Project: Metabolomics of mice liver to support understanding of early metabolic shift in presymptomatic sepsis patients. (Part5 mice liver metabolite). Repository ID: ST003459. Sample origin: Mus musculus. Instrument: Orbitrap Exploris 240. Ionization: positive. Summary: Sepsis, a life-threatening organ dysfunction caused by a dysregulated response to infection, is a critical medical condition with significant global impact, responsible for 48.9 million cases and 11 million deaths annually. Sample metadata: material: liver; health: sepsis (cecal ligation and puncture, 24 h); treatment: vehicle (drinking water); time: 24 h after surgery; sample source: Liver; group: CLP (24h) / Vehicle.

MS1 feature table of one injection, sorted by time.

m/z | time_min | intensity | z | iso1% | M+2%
441.330 | 10.92 | 1.5e5 | 2 | 54 | -
420.319 | 10.92 | 1.2e5 | - | - | -
540.447 | 10.93 | 4.0e5 | 1 | 30 | -
620.404 | 10.93 | 1.9e5 | - | - | -
820.598 | 10.94 | 1.3e5 | - | - | -
551.345 | 10.95 | 8.0e5 | 2 | 75 | -
399.359 | 10.96 | 4.3e5 | 1 | 27 | -
421.340 | 10.96 | 1.2e5 | - | - | -
776.574 | 10.97 | 1.9e5 | - | - | -
529.332 | 10.98 | 7.5e5 | 2 | 70 | -
492.364 | 10.98 | 1.1e5 | - | - | -
732.547 | 10.99 | 3.2e5 | 1 | 34 | -
507.319 | 11.02 | 6.1e5 | 2 | 54 | -
688.521 | 11.03 | 5.0e5 | 1 | 35 | -
255.232 | 11.03 | 3.7e5 | - | - | -
584.472 | 11.03 | 1.8e5 | - | - | -
237.221 | 11.03 | 1.6e5 | - | - | -
664.428 | 11.03 | 1.1e5 | - | - | -
253.214 | 11.04 | 7.2e5 | 1 | 15 | -
485.306 | 11.05 | 3.5e5 | 1 | 30 | -
242.248 | 11.05 | 1.1e5 | - | - | -
644.495 | 11.06 | 6.0e5 | 1 | 43 | -
952.577 | 11.06 | 2.1e5 | 1 | 71 | -
422.327 | 11.06 | 1.2e5 | - | - | -
522.356 | 11.08 | 1.3e6 | 1 | 29 | 8
392.288 | 11.08 | 7.6e5 | - | - | -
908.552 | 11.08 | 3.0e5 | 1 | 60 | -
496.384 | 11.08 | 1.9e5 | - | - | -
463.293 | 11.08 | 1.2e5 | 2 | 59 | -
600.468 | 11.09 | 7.9e5 | 1 | 32 | -
429.240 | 11.09 | 1.8e5 | - | - | -
708.456 | 11.09 | 1.1e5 | - | - | -
413.266 | 11.10 | 1.0e6 | 1 | 26 | -
496.340 | 11.10 | 2.5e5 | 1 | 43 | -
71.086 | 11.10 | 2.4e5 | - | - | -
556.442 | 11.12 | 9.3e5 | 1 | 37 | -
452.358 | 11.12 | 1.3e5 | - | - | -
312.362 | 11.13 | 1.8e5 | - | - | -
393.291 | 11.13 | 1.3e5 | - | - | -
864.526 | 11.14 | 3.8e5 | 1 | 62 | -
358.368 | 11.14 | 1.6e5 | - | - | -
512.416 | 11.15 | 1.1e6 | 1 | 36 | 7
628.463 | 11.15 | 2.4e5 | - | - | -
820.500 | 11.17 | 4.0e5 | 1 | 69 | 18
468.390 | 11.18 | 1.3e6 | 1 | 28 | -
297.241 | 11.18 | 2.0e5 | - | - | -
292.285 | 11.19 | 3.8e5 | - | - | -
659.288 | 11.19 | 3.1e5 | - | - | -
637.305 | 11.19 | 3.0e5 | 1 | 30 | -
424.363 | 11.20 | 1.3e6 | 1 | 27 | 7
584.437 | 11.20 | 2.6e5 | 1 | 29 | -
512.316 | 11.20 | 1.4e5 | - | - | -
675.262 | 11.20 | 1.3e5 | - | - | -
380.337 | 11.21 | 9.7e5 | 1 | 21 | -
363.311 | 11.21 | 6.1e5 | 1 | 25 | -
776.474 | 11.21 | 4.1e5 | 1 | 55 | -
319.284 | 11.22 | 8.8e5 | 1 | 21 | -
336.311 | 11.24 | 5.8e5 | 1 | 22 | -
732.447 | 11.25 | 4.2e5 | 1 | 42 | -
540.411 | 11.25 | 2.6e5 | - | - | -
269.247 | 11.27 | 3.3e5 | - | - | -
309.240 | 11.27 | 1.1e5 | - | - | -
557.348 | 11.28 | 1.1e5 | - | - | -
688.421 | 11.29 | 3.4e5 | 1 | 45 | -
556.342 | 11.29 | 1.3e5 | - | - | -
315.253 | 11.30 | 1.1e5 | - | - | -
280.264 | 11.32 | 2.2e5 | - | - | -
644.395 | 11.32 | 2.1e5 | 1 | 65 | -
600.368 | 11.32 | 1.9e5 | 1 | 59 | -
426.325 | 11.32 | 1.1e5 | - | - | -
349.237 | 11.34 | 1.4e5 | - | - | -
289.274 | 11.36 | 2.0e5 | - | - | -
790.588 | 11.36 | 1.9e5 | - | - | -
746.563 | 11.40 | 2.8e5 | 1 | 42 | -
684.297 | 11.41 | 1.3e5 | - | - | -
554.410 | 11.43 | 1.6e5 | - | - | -
660.308 | 11.44 | 9.1e5 | - | - | -
702.537 | 11.44 | 4.6e5 | 1 | 37 | -
658.510 | 11.46 | 6.2e5 | 1 | 36 | 11
469.329 | 11.48 | 1.2e5 | - | - | -
760.464 | 11.48 | 1.2e5 | - | - | -
614.484 | 11.52 | 7.7e5 | 1 | 36 | -
553.408 | 11.52 | 4.8e5 | - | - | -
548.452 | 11.53 | 2.0e5 | 1 | 35 | -
698.264 | 11.56 | 1.1e6 | - | - | -
570.458 | 11.56 | 9.1e5 | 1 | 36 | -
503.822 | 11.56 | 8.9e5 | - | - | -
471.795 | 11.56 | 4.6e5 | - | - | -
507.793 | 11.56 | 2.9e5 | - | - | -
526.431 | 11.57 | 9.7e5 | 1 | 30 | 8
691.351 | 11.57 | 1.2e5 | - | - | -
522.356 | 11.60 | 1.6e5 | - | - | -
521.829 | 11.62 | 1.1e5 | - | - | -
482.405 | 11.63 | 8.5e5 | 1 | 28 | -
661.312 | 11.63 | 2.9e5 | - | - | -
377.326 | 11.63 | 1.4e5 | - | - | -
438.379 | 11.64 | 6.1e5 | 1 | 33 | -
683.294 | 11.65 | 6.9e5 | - | - | -
255.232 | 11.65 | 4.4e5 | 1 | 18 | -
371.363 | 11.65 | 2.7e5 | - | - | -
272.258 | 11.65 | 1.8e5 | - | - | -
237.221 | 11.65 | 1.2e5 | - | - | -
734.570 | 11.66 | 2.7e5 | - | - | -
339.251 | 11.67 | 1.2e5 | - | - | -
315.253 | 11.68 | 4.9e5 | 1 | 20 | -
340.358 | 11.69 | 2.0e5 | - | - | -
371.316 | 11.72 | 1.2e6 | 1 | 24 | -
427.378 | 11.72 | 2.5e5 | - | - | -
393.298 | 11.73 | 2.5e5 | - | - | -
270.316 | 11.75 | 1.2e5 | - | - | -
554.176 | 11.76 | 6.7e5 | 1 | 53 | 38
371.101 | 11.76 | 4.3e5 | 1 | 22 | 16
537.149 | 11.76 | 1.8e5 | - | - | -
699.268 | 11.77 | 3.3e5 | 1 | 38 | -
658.510 | 11.79 | 5.0e5 | 1 | 36 | -
735.574 | 11.79 | 1.4e5 | - | - | -
311.164 | 11.81 | 1.1e5 | - | - | -
614.484 | 11.83 | 6.8e5 | 1 | 32 | -
369.384 | 11.83 | 2.1e5 | - | - | -
730.531 | 11.83 | 1.4e5 | - | - | -
430.389 | 11.84 | 6.9e5 | 1 | 28 | -
449.360 | 11.85 | 1.2e5 | - | - | -
372.893 | 11.85 | 1.1e5 | - | - | -
471.796 | 11.86 | 1.1e6 | - | - | -
470.812 | 11.86 | 1.0e6 | - | - | -
570.458 | 11.86 | 8.8e5 | - | - | -
294.920 | 11.86 | 4.7e5 | - | - | -
507.794 | 11.86 | 4.3e5 | - | - | -
521.773 | 11.86 | 4.2e5 | - | - | -
481.817 | 11.86 | 2.0e5 | - | - | -
150.027 | 11.86 | 1.2e5 | - | - | -
665.461 | 11.87 | 1.1e5 | - | - | -
441.298 | 11.88 | 1.1e5 | - | - | -
526.432 | 11.89 | 8.5e5 | 1 | 29 | -
377.229 | 11.91 | 2.4e5 | - | - | -
686.505 | 11.91 | 1.7e5 | 1 | 40 | -
348.275 | 11.91 | 1.2e5 | - | - | -
270.279 | 11.93 | 1.6e5 | - | - | -
482.405 | 11.94 | 7.5e5 | 1 | 28 | -
438.379 | 11.97 | 5.8e5 | - | - | -
642.479 | 11.97 | 2.4e5 | 1 | 39 | -
300.290 | 11.99 | 4.2e5 | - | - | -
394.353 | 12.01 | 2.6e5 | 1 | 31 | -
388.394 | 12.01 | 2.4e5 | 1 | 33 | -
533.280 | 12.01 | 1.5e5 | 1 | 52 | -
598.453 | 12.02 | 3.2e5 | - | - | -
599.456 | 12.06 | 1.1e5 | - | - | -
554.429 | 12.10 | 3.0e5 | 1 | 34 | -
388.342 | 12.11 | 1.4e5 | - | - | -
702.537 | 12.15 | 1.6e5 | - | - | -
510.400 | 12.16 | 2.8e5 | 1 | 31 | -
278.245 | 12.19 | 8.4e5 | 1 | 19 | -
658.510 | 12.20 | 2.0e5 | - | - | -
466.374 | 12.21 | 2.0e5 | 1 | 26 | -
344.316 | 12.21 | 1.7e5 | - | - | -
614.484 | 12.22 | 2.4e5 | 1 | 37 | -
297.279 | 12.27 | 1.7e5 | - | - | -
570.458 | 12.28 | 3.0e5 | - | - | -
337.272 | 12.28 | 1.4e5 | - | - | -
503.887 | 12.29 | 1.3e5 | 2 | 53 | -
642.479 | 12.31 | 1.9e5 | 1 | 39 | -
470.812 | 12.31 | 1.3e5 | - | - | -
526.431 | 12.32 | 2.9e5 | 1 | 30 | -
482.405 | 12.36 | 2.7e5 | 1 | 31 | -
598.453 | 12.36 | 2.6e5 | 1 | 33 | -
385.379 | 12.39 | 1.9e5 | - | - | -
331.284 | 12.41 | 6.2e5 | 1 | 21 | -
313.274 | 12.41 | 5.8e5 | 1 | 19 | -
438.379 | 12.42 | 3.0e5 | - | - | -
439.379 | 12.42 | 2.4e5 | 1 | 28 | -
369.240 | 12.42 | 1.5e5 | - | - | -
479.371 | 12.43 | 3.5e5 | 1 | 33 | -
289.274 | 12.43 | 3.1e5 | - | - | -
394.353 | 12.43 | 2.2e5 | - | - | -
377.326 | 12.44 | 1.2e5 | - | - | -
554.429 | 12.45 | 2.7e5 | 1 | 30 | -
333.300 | 12.45 | 2.3e5 | - | - | -
427.303 | 12.45 | 2.1e5 | - | - | -
350.327 | 12.45 | 1.7e5 | - | - | -
348.275 | 12.49 | 2.2e5 | - | - | -
503.822 | 12.52 | 3.5e5 | - | - | -
510.400 | 12.54 | 2.0e5 | - | - | -
466.374 | 12.58 | 1.3e5 | - | - | -
716.553 | 12.62 | 1.3e5 | 1 | 56 | -
503.822 | 12.65 | 9.6e5 | - | - | -
471.796 | 12.65 | 5.0e5 | - | - | -
470.812 | 12.65 | 3.8e5 | - | - | -
483.816 | 12.65 | 3.3e5 | - | - | -
507.794 | 12.65 | 2.7e5 | - | - | -
481.817 | 12.65 | 1.9e5 | - | - | -
521.773 | 12.65 | 1.8e5 | - | - | -
672.526 | 12.66 | 2.1e5 | 1 | 36 | -
628.500 | 12.70 | 2.8e5 | 1 | 36 | -
584.473 | 12.76 | 3.6e5 | 1 | 37 | -
285.221 | 12.80 | 1.2e5 | - | - | -
540.447 | 12.81 | 4.3e5 | 1 | 30 | -
445.120 | 12.86 | 1.3e5 | - | - | -
496.421 | 12.87 | 4.9e5 | 1 | 27 | -
408.368 | 12.91 | 1.4e5 | - | - | -
282.279 | 12.92 | 1.2e6 | 1 | 18 | -
